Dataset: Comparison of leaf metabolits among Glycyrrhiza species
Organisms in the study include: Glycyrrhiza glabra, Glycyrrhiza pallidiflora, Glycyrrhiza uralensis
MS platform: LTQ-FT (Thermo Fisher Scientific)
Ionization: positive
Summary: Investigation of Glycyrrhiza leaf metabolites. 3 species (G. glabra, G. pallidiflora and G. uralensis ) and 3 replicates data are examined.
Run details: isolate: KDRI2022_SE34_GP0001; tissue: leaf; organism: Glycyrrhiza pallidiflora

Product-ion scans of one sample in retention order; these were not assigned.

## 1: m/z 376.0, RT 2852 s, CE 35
308.0 : 100
319.2 : 8
320.2 : 4

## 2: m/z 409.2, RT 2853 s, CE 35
353.1 : 100

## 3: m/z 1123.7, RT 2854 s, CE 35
994.6 : 7
1037.6 : 4
1065.6 : 100
1095.6 : 4
1105.7 : 24

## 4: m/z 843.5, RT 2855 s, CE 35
439.2 : 3
453.3 : 4
533.3 : 100
535.3 : 18
549.4 : 11
551.3 : 79
681.5 : 4
731.4 : 3
745.5 : 6

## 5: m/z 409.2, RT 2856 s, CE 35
353.1 : 100
391.2 : 5

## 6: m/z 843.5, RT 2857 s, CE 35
453.3 : 6
533.3 : 100
534.5 : 4
535.3 : 20
549.3 : 14
551.3 : 84
681.5 : 4
731.5 : 4
745.4 : 7

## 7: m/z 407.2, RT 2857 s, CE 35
333.2 : 4
335.2 : 6
389.2 : 100

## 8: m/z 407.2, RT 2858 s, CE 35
333.2 : 4
335.2 : 5
389.2 : 100

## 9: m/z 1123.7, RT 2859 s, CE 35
994.6 : 8
1037.7 : 4
1065.6 : 100
1095.7 : 3
1105.7 : 23

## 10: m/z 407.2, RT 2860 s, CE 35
333.3 : 3
335.2 : 5
389.2 : 100

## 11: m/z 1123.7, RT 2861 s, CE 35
994.6 : 8
1037.7 : 4
1065.6 : 100
1066.7 : 4
1095.6 : 4
1105.6 : 26

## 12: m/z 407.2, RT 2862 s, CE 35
333.2 : 4
335.2 : 5
389.2 : 100

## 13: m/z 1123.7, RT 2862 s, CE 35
994.6 : 7
1037.6 : 4
1065.6 : 100
1095.6 : 3
1105.7 : 24

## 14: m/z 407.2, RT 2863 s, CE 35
333.2 : 5
335.2 : 5
389.2 : 100

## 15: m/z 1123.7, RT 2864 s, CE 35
994.6 : 8
1037.6 : 4
1065.6 : 100
1095.6 : 3
1105.7 : 24

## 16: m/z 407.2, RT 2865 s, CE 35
333.2 : 5
335.3 : 5
351.2 : 3
389.2 : 100

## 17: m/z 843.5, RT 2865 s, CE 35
439.3 : 4
453.3 : 8
533.3 : 100
534.5 : 3
535.3 : 12
549.3 : 9
551.3 : 94
681.5 : 4
731.4 : 5
745.4 : 12

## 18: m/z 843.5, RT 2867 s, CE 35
439.3 : 4
453.2 : 10
533.3 : 100
534.4 : 3
535.3 : 18
549.3 : 12
551.3 : 98
681.5 : 3
745.4 : 11

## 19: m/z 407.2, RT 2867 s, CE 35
307.2 : 7
321.2 : 4
333.2 : 8
335.2 : 5
351.1 : 7
389.2 : 100

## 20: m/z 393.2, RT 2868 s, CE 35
319.2 : 5
321.3 : 8
337.1 : 4
375.2 : 100

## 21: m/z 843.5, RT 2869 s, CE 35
439.2 : 5
453.3 : 12
533.3 : 86
534.5 : 4
535.3 : 33
549.3 : 21
551.3 : 100
681.5 : 4
731.5 : 4
745.4 : 12

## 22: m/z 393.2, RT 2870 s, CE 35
319.2 : 5
321.2 : 8
337.1 : 4
375.2 : 100

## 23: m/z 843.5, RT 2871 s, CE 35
439.3 : 4
453.3 : 10
533.3 : 76
535.3 : 61
549.3 : 33
551.3 : 100
681.5 : 5
731.4 : 3
745.5 : 12

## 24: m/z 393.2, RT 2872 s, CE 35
319.2 : 6
321.2 : 8
337.2 : 4
375.3 : 100

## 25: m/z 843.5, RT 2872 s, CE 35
439.4 : 4
453.3 : 11
465.4 : 4
533.3 : 67
535.3 : 100
549.3 : 57
551.3 : 90
681.5 : 5
731.5 : 3
745.4 : 12
773.4 : 5

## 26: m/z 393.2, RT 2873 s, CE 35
319.2 : 5
321.3 : 7
337.2 : 4
375.2 : 100

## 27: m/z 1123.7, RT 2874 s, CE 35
994.6 : 8
1037.6 : 4
1065.6 : 100
1095.6 : 4
1105.7 : 24

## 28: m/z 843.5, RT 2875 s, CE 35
453.2 : 6
465.4 : 5
533.3 : 37
535.3 : 100
549.3 : 74
551.3 : 52
681.5 : 5
705.4 : 4
745.5 : 7
773.4 : 9

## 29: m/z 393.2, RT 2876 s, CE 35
319.2 : 6
321.2 : 9
337.1 : 4
375.2 : 100

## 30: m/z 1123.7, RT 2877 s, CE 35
994.6 : 7
1037.6 : 4
1065.6 : 100
1095.6 : 4
1105.6 : 24

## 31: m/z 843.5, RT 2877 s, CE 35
453.3 : 6
465.3 : 7
533.3 : 34
535.3 : 100
549.3 : 88
551.3 : 45
681.5 : 5
705.4 : 5
745.4 : 8
773.4 : 8

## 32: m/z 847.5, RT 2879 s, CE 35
351.2 : 8
519.3 : 100
569.3 : 55
749.4 : 3
777.4 : 5

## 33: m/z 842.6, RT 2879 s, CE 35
439.3 : 4
453.3 : 6
465.3 : 5
533.3 : 47
535.3 : 95
549.3 : 100
551.2 : 50
677.5 : 5
681.5 : 5
745.5 : 7
773.5 : 8
823.4 : 3
824.4 : 4

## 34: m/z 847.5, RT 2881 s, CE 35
351.2 : 8
519.3 : 100
569.3 : 54
685.4 : 3
749.5 : 3
777.5 : 5

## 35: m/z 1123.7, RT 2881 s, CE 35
994.6 : 7
1037.7 : 4
1065.6 : 100
1095.6 : 4
1105.7 : 24

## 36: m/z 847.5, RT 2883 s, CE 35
351.3 : 8
519.3 : 100
520.1 : 3
569.3 : 57
685.5 : 3
691.5 : 3
749.5 : 3
777.5 : 6

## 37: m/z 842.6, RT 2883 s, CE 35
453.2 : 5
465.2 : 3
533.3 : 90
534.3 : 16
535.3 : 60
549.3 : 100
550.3 : 10
551.3 : 40
677.4 : 7
681.5 : 5
705.5 : 4
745.3 : 8
773.5 : 6
823.5 : 8
824.5 : 7

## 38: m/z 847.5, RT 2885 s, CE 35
351.2 : 7
519.3 : 100
569.3 : 54
685.5 : 3
691.4 : 4
777.4 : 5

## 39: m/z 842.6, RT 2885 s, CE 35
453.3 : 5
533.3 : 100
534.3 : 25
535.4 : 46
549.3 : 86
550.3 : 16
551.3 : 31
745.6 : 5
773.4 : 3
822.9 : 3
823.6 : 5
824.5 : 6

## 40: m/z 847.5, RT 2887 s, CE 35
351.3 : 8
519.3 : 100
569.3 : 57
691.5 : 4
777.5 : 6

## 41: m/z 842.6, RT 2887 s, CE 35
533.3 : 100
534.3 : 32
535.3 : 37
549.3 : 86
550.3 : 22
551.3 : 18
679.5 : 3
823.6 : 4
824.5 : 3

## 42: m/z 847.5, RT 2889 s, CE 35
351.2 : 9
519.3 : 100
569.3 : 69
685.5 : 3
777.4 : 5

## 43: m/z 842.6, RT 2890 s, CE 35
533.3 : 89
534.3 : 35
535.3 : 37
549.3 : 100
550.3 : 29
551.4 : 13
679.5 : 3

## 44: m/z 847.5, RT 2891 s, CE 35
351.2 : 8
519.3 : 100
569.3 : 82
685.5 : 3
777.5 : 5

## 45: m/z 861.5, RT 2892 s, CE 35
551.4 : 4
677.4 : 6
689.3 : 17
705.4 : 5
745.5 : 4
757.4 : 16
775.3 : 100
843.5 : 11

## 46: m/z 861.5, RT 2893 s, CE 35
551.3 : 4
677.4 : 6
689.3 : 17
705.4 : 6
745.5 : 4
757.5 : 17
775.3 : 100
843.5 : 10

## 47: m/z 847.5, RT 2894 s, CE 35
351.3 : 8
499.4 : 3
519.3 : 93
520.4 : 3
569.3 : 100
685.5 : 4
777.4 : 5

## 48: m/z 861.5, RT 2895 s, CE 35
551.3 : 5
677.4 : 7
689.4 : 18
705.4 : 6
745.4 : 4
757.4 : 17
775.3 : 100
843.5 : 11

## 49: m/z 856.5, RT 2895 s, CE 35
275.3 : 17
349.3 : 12
417.4 : 13
435.4 : 15
475.3 : 16
487.5 : 13
509.5 : 14
513.4 : 35
515.4 : 13
525.4 : 15
527.4 : 100
543.3 : 16
545.4 : 17
549.3 : 19
607.5 : 56
609.6 : 18
625.5 : 45
838.4 : 21

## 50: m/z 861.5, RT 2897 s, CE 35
551.3 : 4
677.4 : 6
689.5 : 17
705.4 : 5
745.5 : 4
757.4 : 17
775.3 : 100
843.4 : 10

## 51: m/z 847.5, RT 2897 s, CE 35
351.3 : 8
519.3 : 72
569.3 : 100
685.5 : 4
777.5 : 5

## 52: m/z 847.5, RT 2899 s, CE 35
351.4 : 7
519.3 : 75
569.3 : 100
691.4 : 3
777.5 : 5

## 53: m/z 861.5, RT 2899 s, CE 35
551.3 : 5
677.4 : 6
689.4 : 18
705.4 : 5
745.4 : 4
757.4 : 15
775.3 : 100
843.5 : 11

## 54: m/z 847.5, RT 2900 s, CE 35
351.2 : 6
499.3 : 3
519.3 : 67
569.3 : 100
777.4 : 5

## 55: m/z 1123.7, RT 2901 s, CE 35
994.6 : 7
1037.7 : 4
1065.6 : 100
1066.6 : 3
1095.6 : 4
1105.7 : 24

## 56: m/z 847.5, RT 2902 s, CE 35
351.3 : 6
519.3 : 60
569.3 : 100
777.5 : 5

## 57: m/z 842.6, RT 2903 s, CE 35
533.3 : 100
534.3 : 29
535.5 : 9
549.3 : 57
550.3 : 19

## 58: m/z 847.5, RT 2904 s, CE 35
351.2 : 5
499.3 : 4
519.3 : 54
569.3 : 100
777.4 : 4

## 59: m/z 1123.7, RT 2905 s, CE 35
994.6 : 7
1037.7 : 3
1065.6 : 100
1095.7 : 4
1105.7 : 23

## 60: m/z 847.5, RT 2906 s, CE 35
351.2 : 5
519.3 : 49
569.3 : 100
760.5 : 6
761.5 : 5
777.4 : 4

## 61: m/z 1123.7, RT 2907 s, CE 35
994.6 : 8
1037.6 : 4
1065.6 : 100
1095.6 : 4
1105.7 : 24

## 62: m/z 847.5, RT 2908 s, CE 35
351.2 : 5
499.3 : 3
519.3 : 46
536.4 : 4
552.4 : 4
569.3 : 100
748.4 : 4
759.4 : 4
760.5 : 31
761.5 : 9
777.5 : 5
828.6 : 11
829.6 : 5

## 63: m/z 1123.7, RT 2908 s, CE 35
994.6 : 7
1037.6 : 4
1065.6 : 100
1066.6 : 3
1095.7 : 4
1105.6 : 24

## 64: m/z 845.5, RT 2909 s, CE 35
535.3 : 14
551.4 : 11
689.4 : 3
707.4 : 4
747.4 : 10
759.4 : 100
775.4 : 4
827.5 : 29

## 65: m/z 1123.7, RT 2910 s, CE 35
994.6 : 7
1037.6 : 4
1065.6 : 100
1095.7 : 3
1105.7 : 25

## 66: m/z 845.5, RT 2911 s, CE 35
535.3 : 15
551.3 : 12
707.4 : 3
747.4 : 11
759.4 : 100
775.5 : 3
827.5 : 29

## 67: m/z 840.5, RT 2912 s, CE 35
533.3 : 86
549.3 : 100
679.5 : 3

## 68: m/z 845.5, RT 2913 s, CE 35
535.3 : 13
551.4 : 13
707.4 : 3
747.5 : 10
759.4 : 100
827.5 : 29

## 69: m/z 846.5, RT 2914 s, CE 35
535.3 : 23
536.4 : 6
551.3 : 20
552.4 : 5
683.4 : 4
689.4 : 3
707.3 : 4
747.4 : 13
748.5 : 7
759.4 : 100
760.5 : 42
775.4 : 6
776.4 : 6
827.5 : 28
828.5 : 15

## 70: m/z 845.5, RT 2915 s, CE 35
535.3 : 13
551.3 : 11
707.4 : 3
747.5 : 10
759.4 : 100
775.4 : 3
776.4 : 3
827.5 : 27

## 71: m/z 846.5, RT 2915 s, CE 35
535.3 : 32
536.4 : 10
551.3 : 27
552.4 : 9
569.2 : 4
683.6 : 5
689.5 : 4
707.5 : 4
733.5 : 4
747.4 : 17
748.4 : 11
758.9 : 19
759.5 : 100
760.5 : 89
775.4 : 6
776.4 : 7
827.5 : 35
828.5 : 31

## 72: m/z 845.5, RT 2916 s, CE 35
535.3 : 14
551.3 : 11
707.5 : 3
747.4 : 9
759.4 : 100
775.4 : 3
827.5 : 29

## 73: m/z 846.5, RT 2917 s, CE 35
535.3 : 21
536.3 : 6
551.3 : 17
552.3 : 5
683.5 : 3
707.4 : 3
747.4 : 12
748.4 : 6
759.4 : 100
760.4 : 43
775.5 : 4
776.4 : 4
827.5 : 27
828.5 : 16

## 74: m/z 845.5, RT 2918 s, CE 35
535.3 : 13
551.3 : 12
707.4 : 4
747.5 : 10
759.4 : 100
827.5 : 31
